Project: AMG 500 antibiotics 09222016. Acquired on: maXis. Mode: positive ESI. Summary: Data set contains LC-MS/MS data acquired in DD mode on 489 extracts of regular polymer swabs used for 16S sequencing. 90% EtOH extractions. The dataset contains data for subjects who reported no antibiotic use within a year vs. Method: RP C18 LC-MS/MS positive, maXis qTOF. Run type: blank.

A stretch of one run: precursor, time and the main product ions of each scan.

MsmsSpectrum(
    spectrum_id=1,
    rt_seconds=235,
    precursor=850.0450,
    x=[182.9725, 228.9154, 246.9212, 299.9229, 437.1854, 563.9827, 675.9802, 808.0004, 808.9985, 850.0450],
    I=[50, 54, 82, 41, 42, 50, 106, 1000, 136, 173]
)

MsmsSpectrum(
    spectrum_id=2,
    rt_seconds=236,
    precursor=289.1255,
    x=[81.0674, 95.0843, 100.9930, 113.0598, 118.9613, 120.8421, 129.0687, 171.0065, 179.0923, 193.1997, 196.0550, 225.1499, 226.9094, 227.7486, 227.8311, 228.1996, 232.0307, 242.2450, 243.0787, 245.2217, 252.0558, 259.0451, 271.0809, 271.1750, 275.1870, 287.1159, 287.2642, 289.1266],
    I=[67, 38, 84, 46, 58, 58, 77, 77, 62, 50, 125, 120, 79, 31, 43, 132, 58, 46, 77, 43, 79, 89, 65, 72, 65, 159, 60, 1000]
)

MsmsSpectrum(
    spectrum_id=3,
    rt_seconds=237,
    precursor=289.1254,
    x=[93.0672, 135.1176, 156.9997, 170.0467, 209.0443, 209.1231, 211.1627, 226.2112, 227.1665, 227.1993, 229.2102, 235.2077, 242.2502, 247.0947, 283.0903, 286.9401, 287.1078, 287.3178, 289.1281],
    I=[63, 53, 109, 89, 66, 119, 96, 178, 112, 287, 112, 96, 158, 135, 69, 89, 660, 79, 1000]
)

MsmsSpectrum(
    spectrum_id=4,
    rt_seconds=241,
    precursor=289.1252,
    x=[97.0647, 129.0630, 153.1246, 165.1087, 166.1365, 170.1295, 191.1439, 210.2212, 213.0887, 218.9738, 227.2072, 228.2013, 243.0865, 273.0443, 283.0558, 287.1129, 289.1233],
    I=[102, 78, 85, 68, 98, 107, 95, 85, 88, 98, 207, 63, 71, 83, 56, 354, 1000]
)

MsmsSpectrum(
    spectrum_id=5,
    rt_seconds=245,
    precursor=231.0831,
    x=[87.0477, 170.0881, 183.0807, 231.0830],
    I=[78, 57, 55, 1000]
)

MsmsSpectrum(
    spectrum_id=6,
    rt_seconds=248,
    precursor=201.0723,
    x=[95.0827, 99.0808, 113.0609, 114.9718, 155.9780, 156.9814, 158.9681, 166.9854, 170.9179, 174.9895, 176.9850, 177.9514, 199.1567, 201.0739],
    I=[26, 26, 16, 18, 61, 28, 41, 19, 21, 26, 22, 15, 18, 1000]
)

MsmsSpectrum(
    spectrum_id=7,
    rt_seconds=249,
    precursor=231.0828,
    x=[103.0756, 109.1036, 148.0950, 153.0660, 154.9913, 169.0780, 184.9256, 208.9345, 229.0732, 231.0829],
    I=[68, 76, 57, 55, 59, 64, 35, 47, 52, 1000]
)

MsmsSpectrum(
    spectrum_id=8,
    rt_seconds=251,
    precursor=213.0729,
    x=[89.0580, 90.0612, 101.0210, 107.0721, 133.0869, 138.1294, 151.0977, 177.1137, 189.7708, 191.9293, 194.1150, 195.1223, 195.1574, 196.1205, 197.0448, 213.0732],
    I=[36, 53, 25, 33, 43, 25, 77, 47, 37, 45, 34, 176, 28, 20, 41, 1000]
)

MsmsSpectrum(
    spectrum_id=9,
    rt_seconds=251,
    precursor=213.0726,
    x=[79.0530, 89.0574, 107.0732, 111.0790, 133.0829, 141.0474, 151.1492, 153.0856, 168.0008, 170.0813, 178.9993, 181.9948, 195.1226, 196.1232, 210.1299, 213.0716],
    I=[52, 43, 53, 35, 142, 35, 32, 39, 30, 23, 48, 22, 425, 100, 36, 1000]
)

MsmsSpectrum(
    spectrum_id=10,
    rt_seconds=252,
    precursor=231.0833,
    x=[101.0578, 109.1018, 144.0912, 155.0244, 162.0806, 173.0788, 177.1587, 184.0334, 184.1450, 189.0040, 193.0422, 231.0811],
    I=[92, 76, 136, 98, 60, 124, 111, 117, 92, 102, 121, 1000]
)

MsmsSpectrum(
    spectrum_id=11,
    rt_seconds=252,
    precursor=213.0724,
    x=[83.8780, 86.0947, 107.0713, 111.0793, 117.0957, 133.0873, 134.0679, 135.1161, 168.0084, 169.1556, 173.1590, 176.1280, 177.1059, 177.1287, 195.1183, 196.1278, 206.9790, 208.8840, 213.0714],
    I=[48, 47, 80, 54, 62, 110, 26, 57, 60, 52, 57, 29, 38, 54, 160, 28, 41, 22, 1000]
)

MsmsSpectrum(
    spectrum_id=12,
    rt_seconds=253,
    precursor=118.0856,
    x=[112.9529, 118.0860],
    I=[68, 1000]
)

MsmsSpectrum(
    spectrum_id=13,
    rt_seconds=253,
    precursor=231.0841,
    x=[89.0589, 143.0737, 148.0855, 165.9514, 184.0239, 185.8654, 186.9230, 187.0920, 208.9332, 231.0836],
    I=[76, 61, 63, 95, 52, 72, 93, 69, 104, 1000]
)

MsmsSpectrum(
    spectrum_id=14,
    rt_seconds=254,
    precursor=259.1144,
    x=[181.1182, 200.2020, 235.7806, 257.0961, 259.1173],
    I=[52, 73, 78, 52, 1000]
)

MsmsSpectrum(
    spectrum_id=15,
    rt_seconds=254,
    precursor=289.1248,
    x=[96.0270, 128.0695, 141.0855, 145.0900, 176.9501, 176.9864, 179.1402, 195.1330, 199.0681, 202.1057, 211.9352, 219.1131, 227.1978, 235.2456, 247.0409, 247.0791, 287.1148, 289.1250],
    I=[74, 62, 45, 36, 62, 57, 38, 57, 74, 59, 52, 124, 468, 69, 67, 48, 444, 1000]
)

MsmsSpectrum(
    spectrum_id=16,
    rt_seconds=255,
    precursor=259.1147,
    x=[84.0899, 91.0566, 109.1010, 121.1030, 123.1143, 130.0707, 131.0883, 133.0875, 159.1179, 167.0536, 196.1246, 199.1719, 230.2414, 231.0933, 240.2635, 241.1465, 241.2242, 248.9039, 252.9114, 259.1147],
    I=[32, 16, 23, 26, 22, 14, 12, 16, 18, 26, 30, 26, 21, 17, 40, 15, 37, 16, 14, 1000]
)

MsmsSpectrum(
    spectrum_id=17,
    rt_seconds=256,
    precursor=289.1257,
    x=[86.0973, 89.0583, 93.0689, 97.1029, 151.0957, 163.9031, 175.0170, 215.0329, 227.1972, 257.9360, 271.2861, 286.3377, 287.1067, 289.1241],
    I=[108, 192, 52, 104, 59, 54, 77, 70, 135, 81, 77, 126, 140, 1000]
)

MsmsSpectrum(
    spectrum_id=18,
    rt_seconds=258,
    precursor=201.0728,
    x=[112.0833, 135.9489, 137.1303, 146.9627, 177.9511, 194.9895, 201.0724],
    I=[56, 29, 29, 32, 36, 42, 1000]
)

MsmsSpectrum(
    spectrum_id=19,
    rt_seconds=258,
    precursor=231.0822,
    x=[83.0831, 109.0983, 125.0953, 135.1171, 184.9376, 212.9411, 213.1587, 229.1305, 231.0829],
    I=[92, 26, 183, 45, 115, 70, 56, 47, 1000]
)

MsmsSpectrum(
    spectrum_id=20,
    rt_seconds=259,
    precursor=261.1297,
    x=[143.1418, 199.1652, 224.9519, 257.9580, 259.1165, 259.2827, 261.1302],
    I=[27, 41, 30, 11, 128, 25, 1000]
)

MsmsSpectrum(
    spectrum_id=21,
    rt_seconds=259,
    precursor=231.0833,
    x=[103.0753, 136.9852, 172.0889, 180.9473, 184.9291],
    I=[844, 556, 756, 1000, 578]
)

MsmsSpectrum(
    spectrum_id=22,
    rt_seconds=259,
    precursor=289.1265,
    x=[85.1023, 95.0929, 119.0849, 121.0238, 125.0936, 137.0122, 204.8770, 205.0528, 221.8731, 227.1976, 229.7946, 247.0156, 256.8811, 257.1803, 265.0595, 287.1219, 287.2731, 287.3250, 289.1257],
    I=[82, 63, 63, 32, 67, 56, 39, 53, 27, 212, 19, 67, 46, 43, 55, 142, 36, 99, 1000]
)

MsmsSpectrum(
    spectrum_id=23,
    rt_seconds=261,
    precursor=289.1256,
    x=[84.0908, 95.0862, 124.0821, 183.1762, 184.0017, 186.1083, 204.1085, 219.1544, 223.2072, 227.2006, 231.1271, 248.0364, 261.2204, 287.0800, 287.1180, 289.1254],
    I=[101, 89, 70, 60, 65, 89, 55, 63, 48, 277, 89, 53, 75, 46, 147, 1000]
)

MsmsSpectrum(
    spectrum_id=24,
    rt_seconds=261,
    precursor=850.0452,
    x=[225.9324, 228.9102, 245.9351, 246.9207, 250.9112, 339.9372, 411.9486, 543.9560, 563.9670, 583.9736, 613.3698, 635.9807, 675.9886, 693.9780, 807.9988, 808.9944, 850.0474],
    I=[45, 62, 134, 102, 44, 43, 41, 48, 56, 62, 44, 43, 145, 62, 1000, 108, 80]
)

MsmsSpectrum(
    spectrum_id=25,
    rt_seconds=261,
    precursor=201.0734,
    x=[84.9390, 87.0256, 132.9533, 137.9941, 155.1075, 163.1199, 165.1219, 176.9725, 178.9995, 182.1898, 201.0729],
    I=[40, 62, 62, 44, 89, 60, 62, 138, 51, 84, 1000]
)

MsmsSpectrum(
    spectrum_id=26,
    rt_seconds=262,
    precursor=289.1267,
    x=[81.0688, 95.0826, 109.0964, 112.0027, 113.0647, 171.0133, 174.9643, 177.1724, 183.1843, 227.1994, 228.2031, 269.1928, 284.7773, 287.1151, 287.1746, 287.2362],
    I=[302, 422, 276, 250, 371, 138, 207, 353, 250, 181, 172, 155, 284, 1000, 276, 198]
)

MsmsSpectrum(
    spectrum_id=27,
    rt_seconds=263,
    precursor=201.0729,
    x=[96.9374, 101.9413, 114.9711, 138.9717, 141.0931, 155.9728, 157.8062, 165.0525, 174.9927, 176.9888, 201.0718],
    I=[39, 81, 164, 55, 64, 50, 79, 53, 66, 41, 1000]
)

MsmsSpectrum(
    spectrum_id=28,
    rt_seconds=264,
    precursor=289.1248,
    x=[123.0437, 129.0073, 145.1037, 165.0465, 193.1008, 221.1932, 223.1944, 227.1944, 228.2027, 233.1488, 250.9082, 287.0755, 287.1101, 289.1219],
    I=[85, 185, 109, 137, 85, 77, 93, 117, 294, 113, 97, 89, 117, 1000]
)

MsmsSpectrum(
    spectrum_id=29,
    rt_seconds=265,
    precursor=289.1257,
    x=[88.0820, 140.1458, 155.1394, 172.0251, 204.8964, 227.1956, 232.8968, 238.8960, 241.0684, 245.1079, 266.8352, 287.1111, 289.1257],
    I=[264, 157, 93, 134, 130, 542, 93, 130, 79, 204, 120, 417, 1000]
)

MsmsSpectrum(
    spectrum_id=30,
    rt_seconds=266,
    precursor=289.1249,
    x=[93.0677, 95.0845, 113.0598, 115.9628, 119.0850, 194.9496, 201.1829, 216.1549, 227.2007, 231.8922, 256.9406, 269.2702, 287.1124, 287.1437, 287.1809, 287.2627, 289.1251],
    I=[78, 80, 56, 91, 43, 80, 88, 99, 123, 64, 128, 96, 187, 80, 67, 61, 1000]
)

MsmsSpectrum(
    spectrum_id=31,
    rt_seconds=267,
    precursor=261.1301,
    x=[133.0649, 133.0822, 169.0457, 186.1572, 210.9258, 226.8940, 227.0514, 245.2040, 253.0764, 253.2200, 253.7327, 253.7978, 259.1140, 259.1456, 261.1303],
    I=[24, 40, 15, 54, 45, 49, 39, 37, 21, 41, 18, 28, 117, 40, 1000]
)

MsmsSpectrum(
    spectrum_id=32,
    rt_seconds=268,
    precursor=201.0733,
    x=[87.0292, 132.9538, 141.0518, 142.9562, 155.9757, 170.9731, 176.9704, 177.9566, 178.9516, 178.9749, 183.1734, 201.0719],
    I=[38, 24, 32, 26, 30, 21, 26, 65, 26, 19, 16, 1000]
)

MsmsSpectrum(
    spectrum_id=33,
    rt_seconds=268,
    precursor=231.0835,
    x=[208.9066, 231.0837],
    I=[55, 1000]
)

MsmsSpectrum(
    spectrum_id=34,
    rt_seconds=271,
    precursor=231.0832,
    x=[84.0812, 184.9311, 185.0828, 186.8671, 189.9283, 199.0553, 208.9338, 211.9043, 213.1284, 229.2666, 229.2906, 231.0844],
    I=[95, 72, 74, 81, 53, 72, 79, 42, 53, 49, 56, 1000]
)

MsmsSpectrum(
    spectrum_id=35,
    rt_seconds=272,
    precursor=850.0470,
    x=[169.0968, 175.9912, 210.9177, 232.9229, 243.9368, 245.9357, 246.9256, 266.9348, 319.9286, 426.3044, 486.3273, 491.3234, 543.9691, 563.9731, 612.3046, 613.3832, 635.9557, 675.9740, 693.9897, 807.8512, 808.0020, 809.0004],
    I=[41, 54, 63, 42, 49, 114, 49, 44, 69, 44, 66, 54, 48, 65, 42, 50, 44, 247, 46, 63, 1000, 120]
)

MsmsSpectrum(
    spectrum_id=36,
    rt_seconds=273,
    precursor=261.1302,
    x=[115.0586, 119.0863, 131.9759, 171.1025, 199.1700, 240.8837, 248.8973, 249.9087, 254.8909, 255.9032, 257.8731, 259.0742, 259.1176, 261.1297],
    I=[21, 18, 31, 28, 9, 21, 22, 29, 16, 28, 17, 9, 55, 1000]
)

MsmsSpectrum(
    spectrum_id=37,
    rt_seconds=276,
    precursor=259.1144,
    x=[97.1030, 117.9622, 153.0948, 176.9249, 210.0430, 230.2619, 236.8810, 240.2677, 253.9504, 257.0899, 257.2429, 259.1153],
    I=[25, 42, 42, 33, 49, 28, 24, 28, 29, 34, 31, 1000]
)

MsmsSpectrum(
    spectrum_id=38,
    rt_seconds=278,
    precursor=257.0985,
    x=[74.9374, 89.0585, 117.0891, 130.0825, 131.1061, 133.0853, 142.0204, 145.1213, 149.0686, 195.1260, 227.9416, 238.1371, 239.1257, 239.1504, 257.0970],
    I=[40, 72, 128, 35, 63, 74, 102, 65, 116, 93, 91, 63, 49, 144, 1000]
)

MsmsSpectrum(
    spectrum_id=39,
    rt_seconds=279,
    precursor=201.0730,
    x=[116.1049, 128.9500, 136.9480, 155.9751, 156.9820, 158.9577, 159.9424, 176.9718, 177.9773, 193.0008, 201.0721],
    I=[26, 24, 32, 37, 23, 39, 32, 59, 30, 25, 1000]
)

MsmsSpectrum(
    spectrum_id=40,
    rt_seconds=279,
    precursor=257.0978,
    x=[75.0476, 95.0841, 103.0734, 133.0854, 133.1022, 141.1288, 154.0720, 163.1528, 167.0809, 211.0470, 217.1235, 239.1465, 239.2298, 251.9024, 255.2108, 257.0971],
    I=[75, 107, 114, 138, 70, 86, 83, 104, 86, 60, 42, 151, 57, 49, 60, 1000]
)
